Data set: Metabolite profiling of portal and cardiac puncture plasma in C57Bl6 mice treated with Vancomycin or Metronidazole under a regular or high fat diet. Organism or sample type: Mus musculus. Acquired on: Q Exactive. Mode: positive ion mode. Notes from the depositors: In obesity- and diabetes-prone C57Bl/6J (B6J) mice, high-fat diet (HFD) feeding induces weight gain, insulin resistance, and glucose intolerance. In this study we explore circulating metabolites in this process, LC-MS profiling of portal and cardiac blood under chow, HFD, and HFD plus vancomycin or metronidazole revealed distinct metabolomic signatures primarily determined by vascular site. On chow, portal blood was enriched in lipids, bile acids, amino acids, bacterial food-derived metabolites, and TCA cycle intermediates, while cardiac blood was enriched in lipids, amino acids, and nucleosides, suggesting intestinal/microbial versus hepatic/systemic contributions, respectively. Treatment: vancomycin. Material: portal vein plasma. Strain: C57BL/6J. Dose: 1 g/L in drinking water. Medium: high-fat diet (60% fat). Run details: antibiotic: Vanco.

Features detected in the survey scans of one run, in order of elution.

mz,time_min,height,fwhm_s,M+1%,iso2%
447.345,1.57,2.1e5,6,28,-
392.285,1.57,2.0e5,5,-,-
223.062,1.58,6.6e5,5,-,-
682.357,1.58,4.6e5,5,-,-
419.313,1.58,3.7e5,5,31,-
283.173,1.58,1.8e5,76,-,-
307.115,1.58,1.6e5,4,-,-
409.181,1.58,1.6e5,4,-,-
423.344,1.59,4.1e5,5,26,-
297.080,1.59,4.1e5,4,18,14
411.177,1.59,1.9e5,4,-,-
371.313,1.59,1.7e5,6,-,-
476.379,1.59,1.6e5,4,-,-
637.300,1.59,2.6e6,5,36,8
576.328,1.59,9.8e5,4,35,8
463.128,1.59,4.4e5,3,36,21
363.250,1.59,3.8e5,4,25,-
202.016,1.59,3.4e5,3,-,-
445.117,1.59,3.0e5,5,40,24
393.203,1.59,2.9e5,4,17,-
745.509,1.59,2.8e5,4,-,-
72.701,1.59,2.6e5,5,-,-
480.154,1.59,2.3e5,2,37,27
473.315,1.59,1.6e5,3,-,-
377.226,1.60,3.8e5,4,25,-
248.021,1.60,1.6e5,3,-,-
420.329,1.60,6.7e5,4,25,-
475.376,1.60,3.9e5,4,-,-
403.230,1.60,3.1e5,4,-,-
461.396,1.60,2.9e5,4,33,-
447.381,1.60,2.8e5,4,-,-
407.349,1.60,1.8e5,4,-,-
474.376,1.61,2.5e5,4,-,-
144.981,1.61,1.9e5,2,-,-
172.114,1.61,1.2e6,5,10,-
405.370,1.61,2.9e5,4,27,-
558.396,1.61,2.9e5,4,-,-
353.118,1.61,2.6e5,4,-,-
431.349,1.62,5.9e5,4,-,-
446.345,1.62,4.0e5,3,-,-
429.320,1.62,2.3e5,4,-,-
788.280,1.62,1.9e5,4,49,-
146.980,1.62,1.8e5,2,-,-
718.467,1.62,2.6e6,3,43,11
432.329,1.62,2.3e6,3,24,4
149.023,1.62,5.3e5,5,-,-
413.287,1.62,4.8e5,3,20,-
204.086,1.62,4.2e5,7,-,-
397.292,1.62,4.1e5,3,28,-
532.381,1.62,3.8e5,4,35,-
460.360,1.62,3.8e5,4,49,-
251.045,1.62,3.0e5,3,-,-
477.391,1.62,2.9e5,5,33,-
732.483,1.62,2.4e5,4,52,-
723.423,1.62,2.2e5,3,38,-
544.382,1.62,2.0e5,4,-,-
345.254,1.62,2.0e5,3,-,-
415.303,1.63,1.9e6,3,22,-
530.366,1.63,1.1e6,3,30,-
556.271,1.63,7.3e5,3,33,-
227.199,1.63,6.2e5,4,-,-
337.141,1.63,4.9e5,3,17,11
512.283,1.63,4.7e5,2,29,-
401.287,1.63,3.4e5,3,-,-
313.141,1.63,2.6e5,3,-,-
220.135,1.63,2.6e5,3,-,-
437.284,1.63,2.1e5,3,31,-
172.169,1.63,2.1e5,3,-,-
618.416,1.63,1.9e5,4,51,-
404.298,1.63,1.1e6,3,22,-
430.313,1.63,6.8e5,4,27,-
418.314,1.63,4.9e5,3,-,-
360.178,1.63,3.2e5,3,-,-
489.208,1.63,2.8e5,3,28,-
442.256,1.63,2.0e5,2,31,-
222.096,1.63,1.7e5,5,-,-
467.225,1.63,1.6e5,3,-,-
182.080,1.64,1.9e6,3,10,-
690.436,1.64,1.9e6,3,40,-
506.236,1.64,1.6e6,3,28,5
163.074,1.64,1.6e6,3,11,-
414.225,1.64,9.8e5,3,23,-
704.452,1.64,7.2e5,3,49,10
299.256,1.64,6.4e5,4,20,-
518.366,1.64,5.8e5,5,29,-
279.157,1.64,5.5e5,3,22,-
387.271,1.64,4.8e5,3,17,-
281.245,1.64,3.3e5,6,19,-
668.250,1.64,3.3e5,3,40,-
330.261,1.64,2.2e5,6,-,-
695.392,1.64,2.2e5,4,36,-
205.085,1.64,1.9e5,3,-,-
150.054,1.64,8.1e5,3,-,-
343.151,1.64,7.5e5,3,19,-
416.296,1.64,1.8e5,2,-,-
395.204,1.64,1.8e5,4,-,-
353.136,1.64,1.8e5,3,-,-
504.277,1.64,1.8e5,3,-,-
445.365,1.65,9.3e5,5,33,-
321.164,1.65,6.3e5,3,16,-
